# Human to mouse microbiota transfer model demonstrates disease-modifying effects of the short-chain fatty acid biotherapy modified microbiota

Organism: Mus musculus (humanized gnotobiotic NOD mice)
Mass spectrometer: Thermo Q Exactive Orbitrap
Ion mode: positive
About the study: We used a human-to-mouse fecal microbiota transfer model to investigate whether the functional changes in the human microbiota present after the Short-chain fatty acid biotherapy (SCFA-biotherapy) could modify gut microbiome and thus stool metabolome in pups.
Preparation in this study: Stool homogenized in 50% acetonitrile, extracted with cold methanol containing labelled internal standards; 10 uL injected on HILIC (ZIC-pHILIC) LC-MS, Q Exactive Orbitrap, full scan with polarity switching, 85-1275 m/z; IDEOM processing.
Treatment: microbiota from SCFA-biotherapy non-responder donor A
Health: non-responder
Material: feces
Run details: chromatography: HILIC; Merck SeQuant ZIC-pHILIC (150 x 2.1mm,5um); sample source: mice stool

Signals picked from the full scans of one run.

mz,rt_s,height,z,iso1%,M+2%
400.2082,1046,3.2e6,1,25,-
310.1693,1047,4.0e6,1,18,-
422.1705,1047,3.4e6,1,25,-
160.0761,1047,1.4e6,-,-,-
347.1223,1048,3.7e6,1,17,-
329.1569,1050,4.0e6,1,18,-
386.1916,1050,2.4e6,1,29,-
277.1764,1050,2.3e6,-,-,-
383.1237,1050,3.6e6,-,-,-
299.1724,1051,3.1e6,1,17,-
178.1079,1052,3.5e6,-,-,-
327.1550,1052,2.5e6,1,24,-
376.1837,1055,1.3e6,-,-,-
222.0979,1055,1.2e6,-,-,-
346.1769,1056,2.9e6,1,24,-
181.1340,1057,1.6e6,-,-,-
405.2190,1057,1.4e6,-,-,-
361.1733,1057,1.2e6,-,-,-
200.0560,1059,1.4e6,-,-,-
267.1567,1059,1.3e6,-,-,-
390.2000,1060,2.3e6,-,-,-
322.1807,1061,2.6e6,1,15,-
205.1189,1063,4.0e6,-,-,-
209.1395,1063,1.6e6,-,-,-
293.1861,1063,1.3e6,-,-,-
342.1393,1065,1.6e6,-,-,-
392.1834,1066,1.5e6,-,-,-
267.1707,1066,1.3e6,-,-,-
335.1590,1067,3.3e6,1,24,-
224.1134,1067,1.8e6,-,-,-
320.1461,1067,1.7e6,-,-,-
359.1677,1069,2.8e6,-,-,-
260.0535,1070,3.1e6,-,-,-
228.6144,1070,2.1e6,2,41,-
138.1029,1070,1.9e6,-,-,-
262.1410,1070,1.2e6,-,-,-
359.2175,1071,2.9e6,-,-,-
363.1907,1071,1.3e6,-,-,-
391.1834,1072,5.7e6,-,-,-
379.1836,1072,2.2e6,-,-,-
237.1602,1072,1.7e6,-,-,-
288.1444,1072,1.2e6,-,-,-
307.1617,1074,3.9e6,1,14,-
295.2016,1075,2.7e6,-,-,-
249.1450,1075,2.1e6,-,-,-
348.1926,1076,3.4e6,-,-,-
381.1078,1076,1.8e6,-,-,-
289.0952,1076,1.2e6,-,-,-
416.2022,1077,2.1e6,-,-,-
232.1659,1078,2.1e6,-,-,-
147.1130,1079,2.3e6,-,-,-
148.1781,1079,2.0e6,-,-,-
249.1213,1079,1.3e6,-,-,-
302.1350,1080,2.2e6,-,-,-
290.1467,1081,2.1e6,-,-,-
148.1174,1082,4.5e6,-,-,-
148.0864,1082,2.4e6,-,-,-
189.1604,1082,1.9e6,-,-,-
148.1562,1083,5.9e6,-,-,-
351.1763,1083,4.9e6,1,27,-
254.1502,1083,4.0e6,-,-,-
381.1872,1083,2.5e6,-,-,-
200.1288,1083,2.1e6,-,-,-
482.2184,1084,2.6e6,-,-,-
172.0972,1084,1.4e6,-,-,-
97.9915,1085,3.5e6,-,-,-
149.1309,1086,4.8e6,-,-,-
382.0918,1086,1.8e6,-,-,-
307.1775,1086,1.7e6,-,-,-
188.1764,1086,1.7e6,-,-,-
148.1496,1087,4.6e6,-,-,-
294.1816,1087,4.4e6,1,26,-
148.1105,1088,4.4e6,-,-,-
148.1432,1089,5.4e6,-,-,-
190.1079,1089,2.7e6,-,-,-
324.6795,1089,1.4e6,-,-,-
207.1498,1089,1.3e6,-,-,-
104.0708,1089,1.2e6,-,-,-
148.1581,1089,2.3e6,-,-,-
349.1752,1089,1.8e6,-,-,-
295.1501,1089,1.2e6,-,-,-
164.0920,1091,2.8e6,-,-,-
116.0821,1091,2.8e6,-,-,-
323.1971,1091,2.7e6,-,-,-
229.1551,1091,1.2e6,-,-,-
475.3259,1091,1.2e6,-,-,-
323.1603,1092,2.9e6,-,-,-
470.3709,1092,2.7e6,-,-,-
343.1865,1092,1.7e6,-,-,-
383.1237,1093,2.6e6,-,-,-
275.1362,1095,1.4e6,-,-,-
148.1132,1096,3.6e6,-,-,-
276.1959,1096,1.9e6,-,-,-
152.1074,1100,2.1e6,-,-,-
290.1719,1102,3.9e6,-,-,-
359.1545,1102,1.9e6,-,-,-
425.2142,1102,1.8e6,-,-,-
234.1129,1103,1.6e6,-,-,-
231.1707,1104,1.2e6,-,-,-
306.1343,1105,2.3e6,-,-,-
380.2182,1107,1.6e6,-,-,-
289.1549,1107,1.5e6,-,-,-
325.2124,1107,1.2e6,-,-,-
330.1822,1108,2.7e6,-,-,-
315.1918,1108,1.7e6,1,18,-
280.1765,1108,1.6e6,-,-,-
238.1555,1109,3.8e6,-,-,-
300.1920,1109,2.0e6,1,17,-
334.1769,1110,2.8e6,-,-,-
211.1447,1110,2.4e6,1,17,-
308.1496,1110,1.7e6,-,-,-
245.1559,1111,5.2e6,2,21,-
118.0865,1117,2.0e6,-,-,-
372.1922,1117,1.2e6,-,-,-
195.1238,1117,1.2e6,-,-,-
395.2023,1117,1.4e6,-,-,-
293.1713,1119,4.2e6,-,-,-
369.1296,1119,2.6e6,-,-,-
393.2024,1120,2.4e6,-,-,-
153.1026,1121,1.5e6,-,-,-
279.1341,1122,1.4e6,-,-,-
160.1450,1125,1.4e6,-,-,-
199.1197,1126,1.5e6,-,-,-
106.0865,1129,1.7e6,-,-,-
178.1443,1129,1.4e6,-,-,-
279.1710,1129,1.9e6,-,-,-
154.0867,1129,1.4e6,-,-,-
143.1183,1136,2.8e6,-,-,-
191.1549,1136,1.7e6,-,-,-
290.1389,1136,1.5e6,-,-,-
266.1868,1137,4.4e6,1,15,-
118.1229,1140,1.5e6,-,-,-
309.1450,1141,4.8e6,1,23,-
126.0916,1141,1.4e6,-,-,-
278.1870,1141,1.2e6,-,-,-
281.1865,1143,3.6e6,-,-,-
329.2064,1143,2.6e6,3,54,-
137.1077,1143,2.5e6,-,-,-
493.3082,1143,1.2e6,-,-,-
279.1556,1144,3.0e6,-,-,-
251.1764,1144,1.6e6,-,-,-
234.0776,1146,2.4e6,-,-,-
202.1346,1146,1.2e6,-,-,-
243.1343,1147,2.0e6,1,18,-
234.1341,1148,1.7e6,-,-,-
193.1342,1149,3.0e6,1,14,-
311.1971,1149,2.6e6,-,-,-
377.1736,1150,2.1e6,-,-,-
383.1242,1150,1.2e6,-,-,-
345.2023,1151,3.4e6,1,20,-
296.1345,1152,2.2e6,-,-,-
157.1340,1152,1.9e6,-,-,-
346.1766,1156,5.7e6,1,25,-
231.1821,1157,3.3e6,1,12,-
388.2080,1158,2.7e6,-,-,-
243.1456,1158,1.2e6,-,-,-
351.1556,1161,1.9e6,-,-,-
270.1817,1161,1.8e6,-,-,-
205.1553,1164,1.8e6,-,-,-
306.1549,1164,1.4e6,-,-,-
250.1654,1165,3.1e6,-,-,-
452.2002,1165,2.5e6,1,26,-
182.1029,1168,2.6e6,-,-,-
161.1289,1169,4.4e6,1,9,-
454.3476,1170,4.7e6,-,-,-
167.1184,1170,4.3e6,-,-,-
296.1973,1171,1.8e6,-,-,-
359.1963,1174,1.5e6,-,-,-
339.1548,1175,2.2e6,1,24,-
373.2338,1176,5.2e6,-,-,-
282.1570,1177,1.4e6,-,-,-
316.1747,1180,4.4e6,-,-,-
208.6533,1180,1.4e6,-,-,-
345.1816,1183,2.9e6,-,-,-
196.1170,1183,2.0e6,-,-,-
424.2076,1185,1.9e6,-,-,-
265.1551,1186,2.0e6,-,-,-
214.1457,1186,1.3e6,-,-,-
131.1182,1187,1.3e6,-,-,-
148.0972,1188,5.4e6,-,-,-
273.1570,1188,2.2e6,-,-,-
234.1126,1188,1.7e6,1,20,-
254.1869,1188,1.5e6,-,-,-
332.1977,1188,1.3e6,-,-,-
309.1816,1189,2.0e6,-,-,-
128.9538,1189,1.4e6,-,-,-
398.2045,1191,4.6e6,-,-,-
157.5972,1191,2.0e6,-,-,-
280.1398,1192,2.2e6,-,-,-
338.2080,1192,1.7e6,-,-,-
423.2282,1192,1.2e6,-,-,-
260.1973,1192,3.3e6,-,-,-
213.1356,1193,1.6e6,-,-,-
271.1657,1194,3.9e6,-,-,-
308.1975,1195,1.9e6,-,-,-
387.2495,1195,1.2e6,-,-,-
136.0971,1196,3.7e6,-,-,-
428.2148,1196,3.2e6,-,-,-
248.1427,1196,1.5e6,-,-,-
393.2243,1197,2.6e6,1,27,-
